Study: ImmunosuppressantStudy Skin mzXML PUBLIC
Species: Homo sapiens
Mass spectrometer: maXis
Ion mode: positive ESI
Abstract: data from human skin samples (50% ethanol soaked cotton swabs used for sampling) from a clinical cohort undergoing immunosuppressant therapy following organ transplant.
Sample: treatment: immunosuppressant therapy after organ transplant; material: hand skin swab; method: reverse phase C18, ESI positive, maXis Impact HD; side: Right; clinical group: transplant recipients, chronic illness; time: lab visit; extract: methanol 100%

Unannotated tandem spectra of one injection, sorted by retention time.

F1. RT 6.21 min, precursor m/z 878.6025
119.062 4
131.067 4
133.086 6
134.087 6
139.971 4
179.095 4
225.194 4
227.201 100
228.202 16
229.201 5
241.147 5
249.160 4
271.225 7
287.134 4
296.291 7
309.185 5
359.274 5
370.237 4
399.067 4
427.202 4
457.225 4
501.245 4
521.339 5
566.299 4
862.584 4
875.392 5
875.502 6
878.591 11

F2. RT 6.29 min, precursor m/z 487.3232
91.052 4
116.031 6
121.100 4
125.095 5
135.113 4
162.100 6
165.127 3
167.105 4
173.128 4
180.115 5
193.119 4
215.113 4
217.147 4
219.207 4
225.113 6
227.201 3
245.076 3
246.980 4
279.049 4
291.197 4
327.223 4
331.117 4
367.036 4
445.165 4
454.368 4
485.288 3
485.332 3
487.323 100

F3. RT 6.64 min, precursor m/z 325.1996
93.069 20
95.050 17
121.103 22
129.069 22
156.087 22
161.148 22
186.222 100
187.225 57
239.141 22
296.334 23

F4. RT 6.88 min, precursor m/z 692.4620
81.111 14
85.033 12
89.049 12
93.069 12
119.086 13
133.087 13
184.072 21
189.116 14
201.146 13
207.096 12
223.149 12
227.131 34
245.137 14
257.097 13
277.189 12
283.264 37
293.220 12
377.232 15
390.867 14
407.292 16
450.095 12
479.289 14
571.409 13
615.530 12
643.433 12
675.439 13
689.448 17
692.464 100

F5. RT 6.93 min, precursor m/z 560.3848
93.071 38
96.092 35
107.083 33
110.107 32
123.079 30
130.030 33
150.136 29
151.080 30
189.114 33
189.167 47
195.106 50
245.142 46
249.066 32
259.126 40
286.190 43
309.256 29
312.289 29
321.317 30
334.159 31
339.298 36
347.247 32
359.246 33
377.230 33
453.346 31
468.334 29
508.292 36
518.381 33
560.386 100

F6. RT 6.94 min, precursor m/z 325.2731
107.085 13
111.064 15
135.120 12
149.094 13
165.095 13
171.015 13
184.207 18
185.209 9
186.221 100
187.227 23
203.106 13
310.321 15
323.326 14

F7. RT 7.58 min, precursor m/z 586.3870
91.056 19
101.056 17
112.126 17
138.064 17
147.087 19
149.132 28
151.013 21
173.131 26
177.094 18
181.084 42
199.121 17
223.098 17
245.126 18
275.090 20
297.137 18
303.060 19
309.142 20
311.296 37
313.277 17
317.256 17
331.301 37
386.239 24
467.365 27
471.282 17
551.423 21
569.532 100
584.383 51
584.881 38

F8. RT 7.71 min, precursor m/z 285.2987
83.086 17
88.073 17
91.056 19
93.070 16
95.088 19
97.062 19
102.091 49
107.058 16
107.086 30
108.087 16
109.101 22
111.079 28
135.121 27
149.138 14
177.060 16
228.221 18
285.299 100

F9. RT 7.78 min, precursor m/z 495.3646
87.042 13
94.074 6
110.106 5
111.042 10
112.086 7
119.075 7
124.086 6
149.101 7
152.112 7
159.066 6
163.151 7
183.068 6
184.076 6
185.044 6
197.038 6
217.144 12
233.176 6
251.116 7
283.263 7
289.914 6
313.271 11
318.204 7
353.198 7
407.300 7
492.327 7
493.347 8
493.388 7
495.363 100

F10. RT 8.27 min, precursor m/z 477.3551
95.048 6
95.086 6
125.024 6
133.102 12
137.058 6
147.090 6
151.089 8
151.115 6
155.067 5
269.139 6
297.168 7
357.241 6
363.224 6
403.202 4
419.245 4
474.352 12
475.356 8
475.402 7
477.355 100

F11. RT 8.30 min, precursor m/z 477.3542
97.066 8
107.086 9
110.104 7
151.106 8
221.112 10
239.114 7
247.939 7
249.065 6
250.067 7
305.131 9
306.142 5
362.196 14
363.209 4
379.289 7
418.258 7
423.187 7
477.352 100

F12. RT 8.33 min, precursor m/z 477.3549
107.052 9
111.114 8
121.096 8
140.063 8
145.101 7
189.182 9
193.082 7
199.174 9
227.144 8
250.076 8
262.238 8
293.138 8
305.144 8
329.200 10
341.011 6
389.297 6
395.329 8
419.248 5
419.386 9
431.247 8
475.307 8
477.353 100

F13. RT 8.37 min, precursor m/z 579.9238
90.977 34
91.054 57
97.103 34
101.098 31
104.081 31
115.110 63
173.155 98
175.133 65
221.181 33
231.156 36
231.194 47
242.285 36
277.209 31
282.273 31
283.186 35
295.130 39
296.094 32
307.252 32
321.167 54
323.186 36
428.307 48
430.288 32
446.319 39
503.335 34
505.458 35
519.388 42
577.408 100
578.411 88

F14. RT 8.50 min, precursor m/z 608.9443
109.100 25
115.075 19
117.091 28
128.059 19
135.105 18
149.104 20
158.154 17
167.105 21
173.152 69
179.111 22
211.091 28
227.201 100
228.203 24
231.194 19
255.156 18
255.230 24
259.133 20
276.163 37
293.209 20
295.119 17
309.285 18
322.165 36
369.263 26
371.244 24
429.283 18
598.471 17
601.439 22
604.410 18

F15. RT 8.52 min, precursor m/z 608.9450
107.081 27
115.114 51
117.091 37
123.079 28
151.115 35
173.155 79
175.135 35
211.096 28
227.201 100
227.240 31
231.198 45
255.231 51
275.167 27
276.161 44
283.256 30
293.177 31
293.210 34
304.150 34
311.217 34
321.156 31
322.164 76
323.172 29
370.241 29
429.280 33
434.292 33
505.330 36
543.378 31
606.444 38

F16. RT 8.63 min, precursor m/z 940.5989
83.054 7
109.062 10
109.102 7
115.074 7
125.099 8
133.086 7
149.101 7
179.085 11
205.123 8
209.153 7
219.171 8
250.117 8
283.261 12
341.188 8
383.173 7
391.230 7
403.250 8
471.234 9
491.264 8
521.379 10
529.416 7
573.430 9
640.433 8
663.419 7
731.544 7
793.450 9
937.664 15
940.601 100

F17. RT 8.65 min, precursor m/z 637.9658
95.088 24
99.117 24
115.110 32
117.092 48
173.155 46
175.133 35
189.114 26
211.095 65
216.116 24
225.104 33
231.193 27
255.236 25
283.265 100
299.293 24
309.279 43
311.290 46
370.269 31
397.240 28
428.311 24
445.310 34
452.341 27
485.348 29
521.310 26
634.426 25
634.496 39
635.459 47
635.545 28
636.460 24

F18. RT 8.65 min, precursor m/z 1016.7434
107.104 2
120.036 2
147.015 2
181.086 2
199.171 11
200.171 2
227.201 100
228.204 11
255.233 15
256.237 5
271.227 6
313.162 2
315.252 5
382.234 2
435.274 3
535.399 2
558.775 2
559.509 3
901.589 2
999.699 2
1013.681 3
1013.731 3
1014.701 3
1016.745 14

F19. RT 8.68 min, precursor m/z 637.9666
111.080 51
115.111 86
117.093 72
118.076 23
133.081 30
173.154 100
177.123 32
211.091 38
217.133 25
231.196 48
233.172 42
255.232 39
282.280 39
283.264 30
284.268 29
309.276 32
369.259 27
371.245 25
395.364 31
411.355 27
429.286 30
445.316 31
503.366 29
545.358 31
601.425 31
635.453 66
635.503 34
636.456 32

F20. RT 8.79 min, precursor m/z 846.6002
56.889 3
119.084 3
159.122 3
190.057 3
193.120 3
199.170 5
200.173 4
201.179 4
205.043 3
213.113 5
227.202 23
228.204 22
229.207 7
230.213 4
255.233 4
257.240 3
308.269 3
373.278 3
391.163 3
403.192 3
539.276 3
587.435 3
652.579 3
842.643 7
843.574 8
844.593 5
845.085 4
846.600 100

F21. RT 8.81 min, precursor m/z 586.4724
111.080 27
114.062 23
125.061 15
140.077 16
141.125 16
149.128 15
151.080 19
151.152 16
153.081 16
163.111 15
195.097 16
219.098 18
227.124 19
234.176 17
279.282 19
280.265 21
297.271 16
305.173 30
317.172 100
318.180 23
319.189 19
330.213 24
411.360 22
412.365 21
531.411 16
583.450 19
584.488 24
586.475 76

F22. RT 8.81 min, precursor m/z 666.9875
111.083 16
115.112 43
117.089 45
119.088 17
135.110 16
163.146 16
173.154 100
175.134 18
179.109 17
227.202 21
231.198 33
233.174 18
249.148 16
251.191 15
283.263 18
309.280 19
311.215 21
311.290 18
359.221 16
369.261 23
371.244 23
389.248 23
405.324 16
429.286 26
487.320 21
619.433 17
621.432 17
661.445 15

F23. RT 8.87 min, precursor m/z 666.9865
115.114 36
117.091 20
171.137 45
173.152 100
174.154 23
175.136 22
213.117 19
221.115 28
231.196 28
255.164 21
255.191 20
267.117 30
283.268 20
289.240 25
295.150 25
311.293 18
321.240 20
369.263 34
371.240 21
377.230 20
385.197 21
390.259 20
429.280 18
445.300 20
485.343 28
503.352 19
601.422 21
664.542 31

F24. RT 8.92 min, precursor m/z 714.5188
95.085 4
101.090 2
107.080 3
137.100 3
147.101 3
207.112 3
227.197 7
228.202 2
229.208 5
237.108 2
244.150 2
283.270 3
303.223 3
309.282 2
351.224 3
361.240 3
375.217 3
403.248 3
415.272 2
429.257 5
433.228 4
513.337 5
601.562 2
711.524 3
712.442 2
712.509 3
712.603 2
714.519 100

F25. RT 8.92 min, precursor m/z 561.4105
91.051 3
117.089 5
139.035 4
155.068 3
159.117 3
175.093 3
179.116 4
193.086 3
227.197 3
228.123 4
249.115 4
261.145 8
275.124 11
277.140 4
279.153 4
280.262 5
282.292 6
307.146 5
310.310 4
435.686 3
452.993 3
539.312 4
559.310 4
559.392 4
559.426 7
559.518 11
559.739 3
561.410 100

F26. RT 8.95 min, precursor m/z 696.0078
101.060 22
115.111 53
117.090 54
121.065 24
149.095 30
151.115 19
157.122 19
173.153 100
175.135 24
218.190 17
231.198 42
235.145 23
237.150 28
277.182 25
284.111 18
291.211 25
311.221 22
311.291 27
331.204 27
335.181 18
387.267 21
415.205 20
417.235 19
505.341 27
615.500 22
692.484 21
693.453 25
694.486 23

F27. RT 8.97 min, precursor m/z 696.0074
115.110 95
117.091 68
173.154 100
174.158 14
175.135 18
206.840 14
217.189 15
231.195 33
232.200 23
233.177 30
249.201 28
255.157 20
271.122 15
289.236 16
310.307 23
323.147 13
323.206 14
359.221 39
369.263 39
371.237 17
387.270 14
415.213 18
417.229 18
429.278 33
445.283 14
447.294 15
679.461 19
694.462 13

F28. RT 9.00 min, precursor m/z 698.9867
115.112 8
117.090 4
124.084 5
138.099 3
157.120 3
163.144 3
173.153 11
227.128 4
231.193 4
251.162 4
309.283 4
341.158 4
359.223 4
369.257 9
387.244 5
415.213 5
417.226 11
418.224 4
427.306 3
429.278 5
445.308 3
487.324 3
543.386 3
601.422 4
621.415 5
631.426 3
697.475 5
698.988 100

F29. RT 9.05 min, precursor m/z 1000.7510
118.082 2
177.115 2
199.171 7
227.200 100
228.203 16
255.232 91
256.236 13
257.246 2
271.228 3
283.265 5
315.254 3
359.279 3
387.311 3
443.223 3
997.704 4
998.675 3
1000.749 23

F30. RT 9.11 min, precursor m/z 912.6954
199.168 3
211.205 2
227.200 100
228.204 18
255.231 95
256.235 18
257.236 2
271.227 3
283.261 5
299.259 2
912.697 18

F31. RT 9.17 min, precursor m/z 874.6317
123.042 9
166.067 4
177.117 4
227.200 15
230.186 4
230.207 4
255.203 4
255.234 16
256.236 20
283.265 8
284.269 5
309.283 4
311.291 7
335.179 4
381.190 4
383.202 5
453.360 4
471.945 4
533.416 5
617.489 4
850.583 4
870.631 4
871.645 6
872.459 4
872.575 9
872.654 12
873.073 6
874.631 100

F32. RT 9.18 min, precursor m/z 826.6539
227.201 96
228.205 18
255.233 100
256.237 19
257.240 4
283.264 3
824.647 8

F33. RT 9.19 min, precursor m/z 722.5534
115.111 11
115.133 5
117.092 6
149.133 4
151.107 6
151.123 4
165.091 7
167.107 5
173.154 28
175.128 7
183.065 6
186.125 5
192.123 4
231.196 20
233.175 8
235.138 5
250.150 5
250.252 4
262.255 7
277.144 6
283.264 100
284.269 16
285.268 5
289.238 5
427.325 5
719.515 5
719.554 8
720.550 5

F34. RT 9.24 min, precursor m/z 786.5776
124.085 2
133.084 2
165.093 1
227.199 7
228.204 5
229.206 3
255.230 5
256.233 8
257.239 4
261.143 2
309.278 5
369.194 2
384.375 1
489.284 2
501.284 4
503.298 2
567.458 2
585.443 2
585.848 1
608.546 2
626.562 2
629.466 3
782.628 2
783.553 3
783.594 2
784.359 2
784.784 2
786.576 100

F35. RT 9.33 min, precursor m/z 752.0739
115.076 12
115.112 35
117.093 30
159.142 13
173.154 100
175.132 17
185.133 13
227.200 83
228.210 24
231.197 47
241.212 14
255.228 16
267.163 13
269.246 35
283.263 10
305.178 18
311.291 11
317.220 16
371.241 30
372.246 11
387.263 14
469.298 11
487.325 15
543.396 13
561.395 16
677.463 12
692.571 17
735.527 11

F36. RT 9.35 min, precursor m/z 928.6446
87.043 100
117.091 32
145.088 21
173.154 20
175.131 35
195.100 32
200.122 27
203.127 54
229.144 27
261.169 49
291.215 21
292.223 23
319.217 21
347.172 22
350.263 22
417.237 23
545.360 20
591.402 21
653.392 21
701.486 22
715.541 20
809.696 21
823.540 22
881.572 24
924.618 21
925.614 27
925.706 22
926.668 56

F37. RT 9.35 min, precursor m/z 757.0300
117.090 10
119.084 8
165.170 8
173.155 17
207.138 7
213.109 11
227.205 7
231.195 7
255.159 8
283.262 11
299.152 10
309.185 7
311.217 8
344.225 7
395.365 8
411.359 7
417.222 9
429.277 14
445.314 7
457.319 7
505.326 8
685.448 7
697.517 11
735.532 10
753.531 9
754.557 8
754.613 11
757.030 100

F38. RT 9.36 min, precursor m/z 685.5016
149.102 4
209.077 7
223.094 4
249.109 6
249.146 5
281.249 6
283.263 4
302.932 4
317.170 7
329.210 5
345.247 4
359.025 4
369.191 5
377.227 5
399.211 5
401.231 100
402.235 22
403.238 17
431.278 4
489.314 4
619.487 7
641.494 5
682.460 4
682.571 33
683.483 11
683.539 8
683.574 8
685.500 38

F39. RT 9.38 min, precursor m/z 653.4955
107.002 1
149.097 2
167.109 1
181.118 2
207.061 1
227.198 2
228.204 1
229.202 1
250.253 1
255.238 3
256.231 1
262.109 1
275.154 2
279.182 1
327.118 1
335.188 1
339.192 1
343.195 1
355.237 1
369.228 1
370.225 1
385.241 1
425.287 2
618.460 1
650.508 1
651.425 1
651.515 2
653.495 100

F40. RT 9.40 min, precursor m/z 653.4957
85.064 4
137.100 2
159.114 2
163.074 3
167.110 2
191.118 2
193.160 2
201.183 2
221.151 2
228.199 3
233.162 2
255.124 2
256.229 2
257.241 3
257.273 2
279.216 3
283.267 3
312.285 2
317.892 2
335.186 2
345.198 2
379.172 2
386.200 2
554.368 2
650.542 3
651.471 2
651.517 3
653.496 100

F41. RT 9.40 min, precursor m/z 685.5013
111.036 3
124.089 3
151.079 3
184.108 3
185.158 3
192.149 3
221.139 3
223.099 3
249.107 4
251.167 4
283.254 3
309.277 3
313.127 3
361.233 4
362.237 3
377.241 5
399.215 5
401.230 100
402.234 26
403.240 8
630.477 3
682.562 11
683.105 3
683.422 3
683.476 4
683.513 7
683.568 5
685.502 41

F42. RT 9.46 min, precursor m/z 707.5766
99.078 5
107.087 7
145.099 5
147.114 6
199.170 6
203.122 5
227.207 6
233.034 5
241.217 7
243.127 6
243.233 5
255.230 20
269.246 18
281.165 6
283.263 33
284.263 14
293.151 5
309.275 12
310.283 6
311.285 10
379.206 6
393.227 6
423.218 5
531.363 5
704.515 5
704.974 7
705.526 21
707.579 100

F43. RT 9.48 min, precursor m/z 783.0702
115.113 29
117.090 49
152.114 15
173.154 100
214.155 15
231.193 39
232.200 19
233.174 16
281.248 19
283.265 23
289.234 17
291.213 27
307.191 16
309.274 15
311.295 30
369.263 29
371.242 21
387.261 16
395.365 25
429.279 16
443.272 17
444.282 20
473.419 18
501.275 35
543.380 21
545.358 15
769.754 15
781.547 16

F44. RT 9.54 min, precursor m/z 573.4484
110.109 7
115.081 6
125.058 6
137.095 6
153.128 7
181.084 6
184.979 6
206.145 7
223.088 5
227.141 7
227.200 52
233.082 5
233.115 100
234.121 11
235.120 5
251.127 11
252.130 6
261.146 16
263.160 39
264.159 5
282.255 6
283.267 10
291.192 69
292.192 7
309.168 8
313.159 8
571.432 11
573.450 33

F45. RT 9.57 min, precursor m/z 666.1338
87.049 8
117.089 12
147.118 8
149.096 12
151.112 10
167.105 9
175.134 10
181.082 10
195.099 16
231.137 8
275.165 13
283.262 15
293.141 10
293.171 8
309.277 25
311.298 11
342.214 12
355.188 11
371.233 9
380.746 9
384.221 8
385.231 29
389.245 11
438.292 14
447.301 9
663.457 13
663.548 100
664.551 44

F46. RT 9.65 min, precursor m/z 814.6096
115.111 7
117.092 3
123.038 4
153.099 3
173.155 9
199.167 4
227.201 4
228.206 5
229.205 4
231.196 6
255.241 6
256.239 5
283.262 8
284.268 9
286.267 3
295.265 3
313.298 4
369.263 5
429.281 3
501.284 4
503.349 4
529.364 3
797.660 3
811.665 5
812.597 6
812.659 5
812.730 3
814.610 100

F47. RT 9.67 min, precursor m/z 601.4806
123.088 6
135.042 7
151.080 5
207.145 7
211.050 6
227.205 6
255.118 5
261.147 100
262.151 39
263.162 7
264.264 5
269.245 6
273.156 6
274.184 5
275.168 6
289.176 10
295.116 6
295.268 5
296.291 5
306.928 6
308.277 5
309.279 12
343.224 9
445.372 9
559.779 6
599.465 6
599.534 5
601.478 27

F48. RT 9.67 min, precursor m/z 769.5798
125.102 2
149.130 2
194.131 2
207.107 2
213.146 2
227.200 5
228.201 4
234.173 2
255.232 7
256.240 5
257.239 2
261.146 2
271.226 2
283.263 5
284.266 6
285.269 3
307.270 2
335.228 2
411.364 2
429.257 3
485.287 9
486.291 2
487.292 2
512.350 2
767.545 3
767.581 4
767.643 2
769.580 100

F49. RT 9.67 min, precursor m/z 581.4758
87.045 12
99.050 12
109.103 10
149.057 10
157.126 14
175.107 14
179.106 11
180.078 11
181.088 16
191.077 10
216.916 10
235.143 10
255.230 23
255.265 10
263.120 11
265.139 12
273.137 11
279.083 17
282.309 14
317.122 12
321.203 18
349.232 12
351.166 11
369.376 10
379.179 11
578.666 27
579.652 18
581.474 100

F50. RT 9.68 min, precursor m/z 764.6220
95.087 2
151.112 2
153.091 2
195.100 2
199.168 2
209.123 2
227.201 86
228.204 20
255.233 67
256.237 16
281.251 5
283.264 100
284.267 13
285.268 4
311.294 3
353.233 2
427.285 3
445.291 3
761.562 5
762.578 2
764.628 7

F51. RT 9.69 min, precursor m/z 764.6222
133.086 2
199.169 10
209.117 2
227.200 69
228.204 15
229.207 2
255.232 45
256.235 9
283.263 100
284.266 22
311.295 9
762.574 3
764.621 6
